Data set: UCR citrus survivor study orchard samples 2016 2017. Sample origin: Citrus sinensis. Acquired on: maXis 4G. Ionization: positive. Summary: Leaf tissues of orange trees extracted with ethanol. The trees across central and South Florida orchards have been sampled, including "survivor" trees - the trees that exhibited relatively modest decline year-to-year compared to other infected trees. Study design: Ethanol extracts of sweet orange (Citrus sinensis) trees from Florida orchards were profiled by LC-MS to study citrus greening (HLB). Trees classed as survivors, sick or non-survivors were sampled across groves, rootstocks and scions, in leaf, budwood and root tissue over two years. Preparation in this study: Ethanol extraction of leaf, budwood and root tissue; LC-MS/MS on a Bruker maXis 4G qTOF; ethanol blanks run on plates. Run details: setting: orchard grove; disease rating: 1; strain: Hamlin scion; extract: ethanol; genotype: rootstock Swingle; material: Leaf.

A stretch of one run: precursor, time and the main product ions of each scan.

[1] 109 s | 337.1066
85.0239 (7), 108.0456 (7), 115.0409 (7), 120.0804 (7), 142.0490 (7), 143.0056 (9), 170.9999 (8), 172.9572 (6), 176.0217 (6), 176.0708 (43), 177.0725 (13), 199.0261 (8), 203.0348 (7), 207.0639 (7), 218.0473 (6), 237.0272 (7), 239.1226 (6), 249.9724 (8), 250.0273 (7), 256.0490 (10), 271.0565 (6), 272.1133 (12), 273.1056 (6), 276.9112 (9), 294.0595 (8), 295.0363 (7), 295.0645 (6), 299.1178 (7), 312.9312 (7), 313.0907 (7), 317.1082 (11), 326.0864 (8), 335.0484 (12), 335.0979 (14), 335.1311 (19), 337.1052 (100)

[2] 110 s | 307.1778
99.0447 (11), 114.1018 (17), 115.0870 (7), 116.9852 (9), 117.0380 (14), 117.0610 (8), 118.0890 (8), 119.0826 (7), 127.0502 (7), 127.0801 (10), 133.1039 (9), 145.0293 (41), 148.0666 (14), 177.0549 (100), 178.0573 (9), 179.0621 (9), 180.0656 (10), 184.0735 (7), 191.0544 (10), 211.0521 (8), 215.0262 (7), 219.0311 (7), 242.0649 (8), 243.0342 (9), 248.0294 (7), 255.0420 (8), 260.0989 (15), 261.0667 (10), 261.7480 (7), 265.0692 (6), 273.0620 (15), 273.1219 (6), 287.1391 (15), 295.0612 (6), 305.1359 (7), 307.1820 (84)

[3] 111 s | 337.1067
137.0596 (8), 141.0639 (8), 147.0448 (6), 149.0638 (8), 159.0853 (10), 169.0563 (10), 174.0667 (9), 176.0735 (12), 177.0078 (6), 177.0604 (16), 181.9894 (10), 195.0334 (10), 202.9821 (7), 207.0177 (7), 209.0075 (6), 221.1891 (8), 223.0852 (7), 229.0851 (8), 237.1790 (6), 259.0999 (16), 261.0372 (6), 263.0747 (8), 266.9965 (7), 273.0391 (10), 274.0538 (8), 276.9096 (14), 277.0554 (10), 282.1465 (7), 294.9125 (7), 301.8672 (10), 312.9350 (15), 315.1248 (7), 317.9461 (9), 327.0997 (7), 335.0924 (11), 337.1080 (100)

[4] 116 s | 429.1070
97.0300 (8), 121.1027 (13), 125.0652 (8), 127.0418 (8), 145.0515 (12), 165.0922 (42), 169.0949 (11), 174.9784 (12), 183.1073 (8), 185.1230 (15), 189.0926 (10), 207.0636 (10), 207.1040 (10), 213.0367 (12), 219.0247 (9), 228.1377 (10), 229.0909 (9), 230.0398 (9), 238.1021 (10), 246.9368 (9), 249.1135 (9), 253.1195 (12), 260.7911 (10), 271.1218 (45), 274.1339 (8), 279.0953 (8), 297.1026 (35), 315.1105 (100), 316.1150 (24), 323.1155 (9), 325.0867 (12), 342.1249 (10), 407.0779 (9), 427.1399 (12), 427.1949 (9), 427.2162 (12)

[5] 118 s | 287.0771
85.0285 (14), 91.0567 (11), 95.0456 (9), 115.0529 (9), 132.1038 (9), 143.0028 (20), 145.0354 (8), 159.0774 (10), 175.1127 (8), 179.0116 (11), 204.9475 (8), 214.0584 (9), 221.0638 (9), 221.0889 (9), 223.7754 (17), 228.0810 (12), 229.0781 (8), 234.9250 (11), 238.0984 (17), 242.0149 (9), 243.1233 (13), 254.0366 (11), 254.0710 (9), 256.0255 (8), 257.0664 (9), 259.0931 (16), 263.0356 (8), 263.8932 (14), 265.0695 (24), 267.0546 (12), 269.0158 (17), 273.0586 (9), 274.1089 (8), 275.0771 (15), 277.0633 (13), 287.0731 (100)

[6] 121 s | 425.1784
83.0498 (7), 95.0527 (7), 103.0391 (8), 127.0400 (10), 143.0820 (8), 145.0493 (10), 157.1100 (9), 160.0753 (12), 167.0437 (7), 175.0762 (11), 178.0482 (18), 197.0853 (8), 253.0574 (9), 263.1302 (8), 264.0954 (7), 267.0923 (7), 273.1161 (9), 277.1215 (6), 293.0374 (7), 294.1257 (6), 296.0638 (7), 299.1076 (7), 304.0997 (8), 321.1659 (6), 324.1121 (6), 329.0554 (8), 344.1085 (7), 366.6540 (6), 387.0710 (7), 399.0814 (7), 406.1002 (10), 409.1516 (7), 411.1467 (8), 423.0902 (16), 423.1749 (7), 425.1797 (100)

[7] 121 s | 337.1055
85.0226 (12), 106.9665 (13), 110.0592 (13), 132.9591 (12), 175.0457 (21), 175.0779 (13), 176.9674 (14), 205.9691 (14), 206.0721 (16), 211.0708 (12), 228.0602 (12), 230.1443 (11), 237.0435 (12), 246.0441 (19), 259.9513 (11), 268.9918 (11), 272.1167 (11), 273.0383 (11), 274.1104 (11), 276.9006 (11), 281.0529 (15), 282.0563 (22), 285.0678 (14), 287.0812 (15), 289.1201 (12), 299.1247 (11), 308.7466 (13), 312.9261 (19), 317.0621 (13), 317.1104 (14), 319.1056 (15), 325.1197 (15), 326.0725 (26), 335.1071 (13), 335.1310 (18), 337.1042 (100)

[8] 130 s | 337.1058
122.0260 (4), 123.1207 (4), 162.1205 (4), 167.0701 (4), 177.0537 (14), 181.0710 (5), 204.0322 (5), 206.0271 (5), 210.0802 (4), 212.0356 (5), 216.9373 (4), 217.0000 (5), 219.0670 (7), 229.0454 (5), 229.9932 (4), 234.0823 (4), 245.0284 (6), 245.0538 (4), 248.0786 (4), 255.0658 (5), 259.0931 (4), 272.0681 (6), 277.0066 (4), 285.1771 (6), 290.0635 (5), 291.0305 (4), 294.9258 (11), 302.1073 (4), 309.1388 (6), 315.0504 (4), 315.0921 (5), 320.0857 (5), 321.0598 (6), 324.0928 (5), 329.1466 (6), 337.1082 (100)

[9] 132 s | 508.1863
93.0731 (10), 109.0310 (13), 119.0483 (7), 128.0482 (7), 130.0644 (10), 145.0492 (8), 149.0938 (12), 151.0815 (9), 160.0639 (9), 188.0732 (30), 207.0630 (19), 207.1040 (9), 209.0730 (10), 210.0922 (16), 213.0852 (8), 219.0580 (8), 227.0936 (9), 231.0474 (7), 242.1185 (100), 243.1273 (33), 251.0726 (27), 252.0760 (9), 259.1035 (10), 260.0995 (9), 260.1271 (71), 261.0621 (12), 261.1373 (9), 271.1326 (8), 281.0399 (12), 281.0786 (64), 289.1863 (8), 299.0912 (24), 309.1065 (7), 505.2071 (11), 506.1853 (11), 508.1839 (81)

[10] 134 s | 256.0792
91.0553 (11), 98.9741 (16), 107.0824 (8), 112.9896 (20), 124.9913 (10), 145.1047 (20), 146.1081 (12), 147.1148 (24), 148.1013 (9), 148.1176 (19), 158.9998 (41), 162.9886 (10), 173.0626 (13), 177.0107 (36), 178.0083 (8), 189.0499 (9), 189.1288 (46), 190.9499 (9), 191.0280 (36), 195.0160 (11), 195.0664 (10), 201.0593 (13), 202.9871 (8), 203.1098 (8), 207.1397 (100), 208.1372 (27), 216.0698 (9), 217.0478 (10), 219.0204 (36), 220.9964 (15), 229.0514 (54), 233.0609 (15), 236.9551 (9), 237.0256 (14), 245.0031 (11), 256.0782 (41)

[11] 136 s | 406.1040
85.0301 (17), 125.0852 (13), 129.0569 (12), 153.0168 (17), 157.1245 (9), 158.9964 (16), 179.0343 (10), 188.0285 (7), 193.0491 (7), 195.0238 (12), 201.1075 (8), 207.1411 (18), 209.1563 (10), 210.0253 (13), 217.0450 (7), 228.0333 (7), 231.0945 (7), 235.0537 (8), 245.0853 (8), 255.0185 (8), 292.1161 (10), 309.0720 (7), 323.1684 (7), 324.9093 (7), 333.0826 (20), 334.1023 (11), 335.0959 (9), 341.0133 (8), 359.0476 (11), 366.3898 (7), 369.0890 (7), 377.0666 (17), 386.0380 (7), 387.1631 (7), 395.0656 (23), 406.1052 (100)

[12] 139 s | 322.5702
110.9676 (5), 130.9766 (5), 180.0215 (5), 182.0835 (6), 188.0242 (9), 189.0082 (6), 195.0417 (7), 201.0351 (10), 209.0195 (6), 218.0329 (5), 224.0320 (6), 239.8869 (5), 244.0351 (5), 245.0433 (8), 246.0599 (8), 254.0454 (7), 254.0934 (6), 260.0441 (12), 267.0290 (10), 271.0370 (5), 281.0810 (15), 283.0640 (9), 287.0336 (8), 295.0664 (6), 302.0574 (10), 304.0714 (5), 307.0725 (6), 311.0287 (7), 311.0638 (50), 313.0712 (22), 320.0223 (6), 320.0658 (100)

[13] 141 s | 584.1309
165.0909 (11), 174.9720 (10), 177.0569 (20), 283.0616 (12), 284.0567 (12), 297.0692 (13), 313.0733 (48), 314.0755 (13), 337.0748 (12), 338.0995 (10), 353.1052 (9), 363.0434 (13), 368.0803 (10), 387.0462 (21), 388.8706 (10), 393.1072 (10), 397.0948 (11), 405.0440 (21), 415.1047 (11), 433.0712 (10), 433.1106 (23), 434.1076 (15), 435.0634 (19), 435.1229 (11), 437.0882 (20), 449.1081 (12), 453.0532 (13), 455.0889 (56), 458.0882 (11), 467.0898 (23), 489.0752 (12), 562.1662 (12), 565.1531 (16), 581.1936 (16), 582.2383 (11), 584.1258 (100)

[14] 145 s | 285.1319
84.0523 (8), 119.0854 (12), 139.0112 (8), 145.0833 (8), 145.1026 (24), 147.1152 (6), 151.0502 (8), 163.1009 (6), 165.1272 (7), 171.0329 (9), 171.1086 (6), 177.0063 (10), 177.0587 (7), 185.0154 (6), 193.0691 (8), 203.0249 (17), 211.0286 (8), 212.1214 (7), 216.9260 (10), 219.1897 (10), 226.0453 (9), 226.0715 (15), 231.0072 (7), 242.1473 (7), 245.0005 (6), 251.0575 (10), 251.0847 (16), 253.0284 (9), 261.0157 (6), 265.0466 (11), 265.2287 (6), 269.9216 (9), 274.0884 (8), 280.9632 (7), 283.0954 (11), 285.1328 (100)

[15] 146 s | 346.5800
81.0324 (12), 103.0391 (6), 107.0824 (5), 153.9807 (7), 161.0216 (8), 166.0850 (6), 167.0712 (6), 169.0512 (9), 177.0200 (9), 184.9975 (9), 186.0176 (6), 197.1111 (8), 202.0165 (9), 202.0403 (6), 207.0198 (13), 207.0890 (6), 219.0151 (6), 220.0233 (8), 243.1735 (6), 250.0499 (7), 264.0338 (6), 272.1298 (6), 284.0390 (8), 287.0559 (100), 305.0651 (6), 306.9929 (9), 322.0494 (9), 323.1394 (11), 323.8744 (6), 326.0703 (9), 328.1637 (6), 334.0634 (9), 335.6568 (7), 336.0207 (8), 339.1289 (7), 343.0124 (8)

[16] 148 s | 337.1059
79.0524 (5), 107.0496 (4), 113.9960 (7), 117.0306 (7), 119.0879 (4), 135.1188 (6), 137.0636 (7), 150.0719 (5), 152.9906 (8), 159.0731 (7), 162.0282 (5), 171.1124 (6), 194.0942 (6), 203.0253 (5), 207.0609 (9), 219.0187 (6), 230.0862 (6), 237.0246 (10), 244.9921 (13), 260.0421 (6), 262.0541 (7), 267.0950 (7), 280.0598 (8), 287.0560 (16), 287.1178 (5), 291.2234 (5), 293.0435 (5), 295.0471 (6), 312.7366 (6), 313.0850 (5), 318.0676 (8), 320.1195 (6), 322.1519 (5), 326.1117 (7), 334.3450 (8), 337.1063 (100)

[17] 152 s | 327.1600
109.0780 (5), 128.0639 (6), 130.1310 (5), 134.0580 (8), 137.0597 (4), 145.0513 (8), 155.0849 (5), 165.0744 (7), 175.0391 (5), 176.0259 (5), 197.0965 (5), 209.0886 (5), 213.0552 (10), 219.0134 (5), 227.0751 (5), 239.0713 (23), 241.0513 (13), 244.0562 (5), 255.0735 (6), 257.0746 (5), 257.1557 (5), 259.0898 (6), 270.9206 (6), 271.0379 (5), 271.0919 (23), 272.0971 (11), 284.0650 (5), 285.1139 (20), 285.2835 (5), 285.9308 (5), 286.1244 (10), 297.1085 (17), 307.1644 (9), 325.0932 (5), 325.1328 (8), 327.1633 (100)

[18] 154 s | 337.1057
83.0850 (7), 137.0590 (8), 159.0623 (5), 170.9995 (5), 172.0504 (13), 177.0114 (6), 177.1665 (6), 189.0482 (6), 191.0642 (6), 203.1677 (7), 207.0271 (6), 218.0954 (5), 219.1018 (6), 230.1042 (6), 237.1178 (6), 242.9973 (8), 248.0895 (6), 249.1195 (7), 260.1678 (8), 260.9380 (7), 262.0498 (5), 272.0982 (6), 283.1591 (6), 285.1320 (5), 292.1490 (9), 294.9191 (5), 305.0282 (8), 307.1269 (10), 308.0878 (7), 312.9295 (10), 317.0856 (6), 318.0907 (7), 319.0248 (7), 319.0896 (7), 325.1208 (6), 337.1075 (100)

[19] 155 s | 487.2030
125.1003 (7), 139.1112 (8), 149.0943 (8), 159.0314 (8), 161.1318 (7), 167.0366 (12), 167.0696 (7), 177.0527 (8), 183.0834 (12), 185.1371 (11), 195.0802 (11), 196.0569 (12), 207.0697 (12), 219.1774 (11), 222.1095 (10), 229.0866 (15), 235.0453 (7), 249.0989 (14), 259.0986 (11), 285.0693 (8), 289.1408 (13), 293.1457 (13), 301.1173 (7), 309.1868 (8), 328.1514 (11), 418.9718 (7), 423.1843 (30), 425.1979 (46), 451.1968 (8), 469.1841 (100), 470.1572 (9), 470.1938 (46), 484.2208 (14), 485.0641 (8), 485.1111 (81), 485.2477 (8)

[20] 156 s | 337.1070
121.1019 (8), 122.9749 (6), 123.0427 (8), 126.0090 (8), 129.0085 (8), 133.1020 (8), 139.0344 (9), 147.1207 (7), 154.0885 (7), 158.9909 (6), 174.0625 (6), 200.9996 (8), 225.0376 (7), 245.0711 (8), 258.0410 (6), 266.0789 (7), 273.0760 (6), 280.1070 (8), 283.1486 (5), 285.1179 (7), 287.0500 (9), 289.0596 (5), 291.1099 (10), 293.0650 (5), 294.1483 (7), 294.9161 (14), 301.1737 (7), 305.0972 (15), 310.0428 (8), 315.1015 (7), 319.0737 (14), 320.0215 (11), 328.0690 (13), 334.1601 (6), 335.2416 (6), 337.1029 (100)

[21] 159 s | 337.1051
107.0792 (5), 112.0399 (6), 121.0993 (4), 131.0850 (5), 147.0469 (4), 158.9960 (10), 164.0814 (5), 170.0713 (5), 176.0744 (5), 177.0568 (6), 190.0419 (5), 191.1106 (5), 191.2179 (4), 197.1093 (8), 226.9275 (5), 229.1445 (5), 236.9539 (5), 238.0391 (6), 239.0357 (6), 245.9978 (5), 246.0899 (4), 256.0706 (6), 269.0157 (4), 274.0851 (6), 286.9276 (5), 287.0727 (5), 289.1181 (6), 290.1607 (6), 295.0602 (5), 296.1010 (5), 315.2349 (4), 326.0663 (28), 331.1458 (5), 335.0749 (5), 335.1543 (5), 337.1069 (100)

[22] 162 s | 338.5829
85.0294 (19), 127.0729 (8), 134.9971 (12), 135.0956 (8), 143.0892 (8), 149.1003 (7), 151.0757 (11), 155.0203 (13), 167.0729 (7), 168.0605 (11), 169.0357 (8), 190.0209 (7), 200.0730 (8), 203.0213 (8), 204.9885 (10), 213.0404 (7), 219.0164 (13), 225.0418 (15), 229.0880 (8), 234.9908 (18), 238.0957 (8), 244.9426 (7), 263.0478 (9), 271.0602 (100), 272.0657 (35), 291.0865 (11), 297.0137 (8), 297.0686 (7), 300.9985 (8), 309.0614 (7), 317.1139 (10), 318.0663 (24), 321.0597 (15), 322.0751 (8), 329.1132 (7), 335.0722 (10)

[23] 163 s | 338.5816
84.9588 (8), 94.9956 (8), 95.0815 (7), 119.0353 (9), 121.0986 (7), 131.0492 (6), 132.1009 (8), 145.0285 (6), 161.0137 (6), 177.0010 (7), 177.0569 (15), 185.0112 (8), 201.0144 (7), 203.0252 (8), 216.0439 (7), 224.9942 (7), 229.0841 (7), 240.0731 (8), 243.0565 (10), 255.1792 (10), 259.0468 (7), 259.0921 (7), 270.9876 (9), 271.0590 (100), 272.0646 (12), 273.0723 (10), 281.0795 (6), 287.0369 (6), 290.0663 (8), 295.0885 (10), 309.0610 (18), 316.8381 (7), 318.0716 (17), 327.0407 (7), 327.0709 (7), 337.0463 (7)

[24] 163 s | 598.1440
85.0301 (7), 121.1007 (4), 145.1061 (3), 154.8242 (3), 175.0472 (3), 203.0211 (3), 219.0232 (4), 237.0301 (4), 253.0798 (4), 265.0956 (3), 271.0117 (3), 271.0609 (100), 272.0618 (6), 287.0598 (9), 293.0485 (6), 303.0872 (3), 303.1090 (3), 327.0136 (5), 332.0645 (3), 337.1051 (12), 343.0988 (3), 345.0298 (22), 346.0270 (5), 362.8226 (3), 363.0414 (25), 395.2163 (3), 427.1901 (3), 433.1133 (19), 434.1181 (4), 491.2116 (4), 500.1428 (3), 579.1664 (19), 580.1388 (4), 580.1802 (7), 595.1636 (3), 598.1509 (14)

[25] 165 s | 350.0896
85.0299 (6), 109.1039 (7), 121.1047 (8), 137.0797 (6), 161.0122 (9), 170.0567 (10), 177.0103 (23), 179.0226 (7), 189.0098 (11), 197.0803 (6), 197.1829 (6), 199.0483 (6), 206.0680 (7), 207.0350 (7), 219.0176 (15), 227.2021 (6), 229.0862 (8), 236.0823 (7), 245.1044 (7), 258.0941 (8), 259.1035 (6), 271.0598 (100), 272.0641 (28), 291.0294 (9), 294.0552 (7), 308.8900 (7), 309.0705 (16), 309.1639 (6), 317.0714 (11), 318.0659 (29), 321.0011 (7), 326.1113 (15), 327.0764 (38), 333.0656 (6), 345.2147 (7), 346.0392 (8)

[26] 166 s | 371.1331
112.9588 (6), 119.0447 (6), 133.0982 (8), 175.0420 (17), 177.0547 (9), 185.0141 (6), 193.0423 (6), 201.9846 (6), 207.0680 (33), 211.0099 (6), 213.0711 (9), 219.0616 (8), 226.1104 (5), 226.9668 (6), 227.0263 (6), 246.0559 (6), 285.0965 (18), 286.0792 (8), 289.2610 (5), 290.1269 (7), 297.1031 (6), 301.0164 (5), 301.0697 (9), 303.0281 (6), 303.0872 (19), 305.0915 (5), 317.0230 (5), 327.1542 (6), 328.0561 (5), 334.0903 (7), 335.0898 (7), 337.0851 (5), 344.0933 (7), 369.1588 (7), 369.1987 (6), 371.1327 (100)

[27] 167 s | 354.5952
125.0026 (9), 125.9003 (10), 127.0420 (10), 132.0162 (7), 134.0352 (12), 138.9986 (7), 153.0198 (42), 177.0539 (29), 178.0548 (7), 180.9992 (10), 193.1586 (9), 198.9670 (8), 201.0573 (17), 203.0288 (22), 219.0178 (26), 219.0468 (8), 237.0273 (11), 241.1035 (8), 243.0238 (11), 250.0391 (9), 260.1189 (11), 261.0529 (15), 287.0528 (8), 300.9953 (8), 301.0757 (22), 302.0857 (9), 303.0460 (8), 303.0904 (55), 325.0764 (39), 325.2906 (9), 333.0716 (17), 333.8813 (10), 334.0785 (22), 334.2644 (11), 341.0330 (10), 343.0879 (100)

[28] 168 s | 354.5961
85.0297 (11), 97.0284 (9), 98.9762 (12), 124.9954 (10), 130.9859 (9), 142.9984 (24), 153.0191 (69), 154.0280 (9), 161.0113 (11), 177.0535 (62), 179.0072 (10), 185.0215 (10), 203.0203 (25), 219.0175 (26), 221.0312 (11), 223.0203 (11), 229.0514 (14), 234.9739 (12), 237.0374 (10), 240.9957 (11), 243.0185 (16), 252.0312 (10), 288.9936 (10), 299.0140 (10), 301.0692 (10), 303.0179 (9), 303.0863 (100), 323.8837 (10), 324.9654 (9), 325.0326 (13), 325.0785 (88), 325.2942 (10), 326.0280 (11), 334.0104 (12), 334.0771 (20), 343.0877 (100)

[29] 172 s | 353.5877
85.0283 (11), 98.9798 (11), 112.9910 (8), 138.0254 (10), 165.0935 (10), 174.9680 (8), 193.1609 (8), 219.1202 (12), 224.0494 (9), 229.0763 (11), 232.0927 (9), 243.0553 (11), 244.0651 (8), 245.0211 (12), 258.0503 (47), 260.0992 (11), 270.9051 (14), 281.0350 (9), 286.0513 (14), 294.9406 (8), 301.0682 (100), 301.1667 (11), 302.0267 (13), 302.0696 (38), 305.9343 (8), 306.0390 (10), 314.9263 (9), 325.0793 (9), 331.1389 (13), 333.0785 (21), 334.0871 (10), 335.0844 (10), 336.1423 (11), 338.4141 (9), 342.0859 (24), 343.0770 (8)

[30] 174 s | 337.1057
83.0473 (8), 106.0744 (12), 112.9933 (9), 114.9678 (10), 127.0410 (14), 129.0911 (12), 142.9652 (16), 147.0005 (8), 151.0419 (9), 153.0668 (11), 158.9565 (8), 166.0861 (11), 172.9921 (8), 175.0380 (13), 177.0572 (13), 197.0471 (8), 204.0137 (23), 210.1035 (12), 218.1098 (11), 224.0222 (11), 248.0871 (8), 253.1527 (8), 255.0188 (10), 266.0868 (9), 269.0848 (9), 271.1208 (13), 287.0387 (8), 293.0786 (9), 294.9151 (8), 298.1001 (17), 307.0153 (9), 312.9377 (17), 313.8904 (11), 326.1071 (11), 331.1395 (8), 337.1043 (100)

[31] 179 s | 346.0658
81.0798 (33), 149.0611 (28), 164.1150 (20), 167.0699 (22), 173.0184 (23), 176.0517 (26), 183.0989 (27), 185.0636 (25), 204.0574 (31), 205.1261 (100), 213.0280 (25), 223.1377 (21), 233.0390 (32), 236.0984 (24), 243.1791 (32), 245.1168 (73), 251.1216 (38), 261.1820 (32), 273.1115 (24), 282.1933 (43), 283.1005 (28), 296.0482 (25), 297.0798 (20), 297.1086 (30), 299.1585 (33), 303.0502 (25), 307.0818 (37), 313.1223 (33), 316.0607 (27), 324.0683 (77), 328.0034 (25), 330.2608 (21), 332.0432 (52), 333.0624 (53), 343.0889 (28), 346.0667 (62)

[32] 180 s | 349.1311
116.9871 (17), 125.0147 (13), 138.0567 (13), 147.0442 (12), 164.0732 (12), 188.1970 (11), 189.0512 (19), 197.0245 (10), 199.0259 (15), 207.0710 (14), 219.0329 (14), 225.0135 (13), 228.0827 (10), 229.0860 (11), 238.0371 (18), 245.1136 (24), 263.1252 (16), 269.1074 (22), 271.0614 (17), 271.1249 (11), 274.0070 (11), 302.2103 (13), 305.1184 (12), 309.0334 (13), 309.0644 (20), 317.0633 (23), 318.0112 (19), 319.1209 (12), 320.9042 (13), 331.0255 (14), 331.0538 (34), 332.0968 (15), 338.8922 (14), 340.0611 (19), 341.1204 (13), 349.1329 (100)

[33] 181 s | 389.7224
85.0302 (12), 86.0958 (17), 105.0489 (9), 109.0319 (9), 130.0676 (19), 135.1151 (7), 172.0981 (8), 173.0056 (7), 177.1221 (9), 189.0646 (7), 191.9779 (8), 204.0689 (8), 226.1151 (9), 228.1104 (8), 245.1101 (7), 270.1154 (7), 274.9120 (9), 292.1753 (9), 302.0778 (8), 303.0956 (9), 328.8220 (7), 329.0813 (7), 335.0710 (9), 337.1182 (8), 340.2121 (23), 349.1429 (23), 354.2085 (14), 367.0901 (14), 368.1309 (9), 368.1727 (8), 375.7353 (9), 375.7739 (7), 376.7281 (14), 381.7091 (9), 388.1624 (20), 389.7224 (100)

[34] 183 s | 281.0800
108.0958 (14), 145.1000 (21), 152.0768 (17), 162.0258 (22), 166.9595 (11), 175.0442 (12), 177.1249 (13), 185.1295 (10), 196.0884 (14), 197.0904 (15), 199.0680 (8), 200.1294 (18), 234.9911 (9), 235.8426 (22), 236.0511 (11), 239.1354 (16), 245.0445 (16), 256.9862 (8), 257.0619 (14), 260.1328 (6), 260.7815 (11), 260.9123 (8), 261.3019 (7), 270.0244 (11), 281.0810 (100)

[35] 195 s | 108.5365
78.0044 (6), 86.5057 (6), 87.0055 (31), 89.5097 (14), 89.6615 (10), 96.0085 (20), 97.5166 (25), 98.1863 (5), 98.5120 (100), 98.5371 (9), 99.5770 (5)

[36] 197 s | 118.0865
115.5019 (5), 118.0871 (100)

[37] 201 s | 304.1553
90.9760 (8), 105.0465 (10), 111.0892 (9), 117.0334 (10), 143.0063 (16), 145.0365 (10), 153.0171 (19), 158.0377 (8), 159.0433 (15), 161.0117 (10), 175.0422 (16), 177.0523 (12), 191.0198 (10), 207.0717 (12), 213.0260 (10), 217.1217 (12), 227.0685 (18), 241.1172 (10), 247.0285 (12), 259.0272 (14), 259.0998 (100), 281.1515 (11), 281.1747 (16), 285.0706 (10), 285.1132 (9), 285.1732 (10), 286.0477 (13), 286.1327 (9), 286.1777 (9), 287.0554 (9), 289.0866 (8), 290.1811 (10), 295.0826 (11), 301.0708 (12), 302.1339 (21), 304.1537 (9)

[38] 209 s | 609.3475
109.1048 (8), 123.1161 (14), 137.1347 (15), 139.1128 (10), 147.1158 (9), 153.1262 (11), 161.1342 (8), 163.1468 (10), 169.1223 (9), 175.1575 (13), 207.0595 (13), 257.1550 (8), 277.2502 (14), 289.2529 (69), 291.2739 (14), 295.2580 (8), 301.0667 (10), 305.2469 (11), 307.2641 (100), 308.2696 (18), 309.2816 (13), 323.2577 (10), 325.1000 (8), 325.2760 (47), 326.2776 (8), 327.2877 (18), 343.2823 (26), 345.0833 (9), 349.1444 (21), 349.2715 (8), 537.3153 (19), 555.3270 (8), 558.4060 (8), 607.1656 (11), 607.2265 (8), 607.2752 (8)

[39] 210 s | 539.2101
121.0636 (2), 143.0719 (2), 143.0841 (2), 187.1148 (4), 209.1227 (2), 215.1023 (2), 229.0858 (2), 233.1174 (2), 281.0792 (5), 283.0886 (2), 299.0866 (4), 307.0815 (2), 349.1030 (2), 391.1704 (2), 393.1536 (3), 395.4802 (2), 396.3261 (2), 413.1874 (2), 435.1670 (11), 436.1641 (3), 451.4894 (4), 453.1235 (4), 453.1745 (61), 454.1765 (16), 455.1808 (5), 474.8164 (2), 498.4992 (5), 504.1156 (2), 507.5001 (2), 510.0008 (3), 519.0354 (2), 536.1622 (2), 536.1993 (5), 536.7101 (7), 537.1989 (5), 539.2119 (100)

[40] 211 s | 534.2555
85.0311 (10), 97.0270 (10), 125.0604 (70), 128.0614 (11), 133.0615 (13), 143.0697 (65), 145.1031 (16), 151.0776 (22), 172.0927 (10), 173.0923 (36), 177.1288 (11), 187.0652 (11), 187.1119 (18), 191.1055 (28), 205.1223 (27), 215.1096 (55), 216.1065 (11), 229.0871 (17), 233.1180 (100), 240.0780 (12), 251.1304 (81), 259.0915 (21), 299.1287 (13), 304.1579 (19), 311.1393 (13), 336.9636 (10), 382.0832 (11), 391.1578 (14), 395.1645 (33), 413.1815 (94), 414.1885 (15), 427.1876 (13), 435.1631 (21), 453.1770 (81), 474.1526 (20), 511.0205 (17)
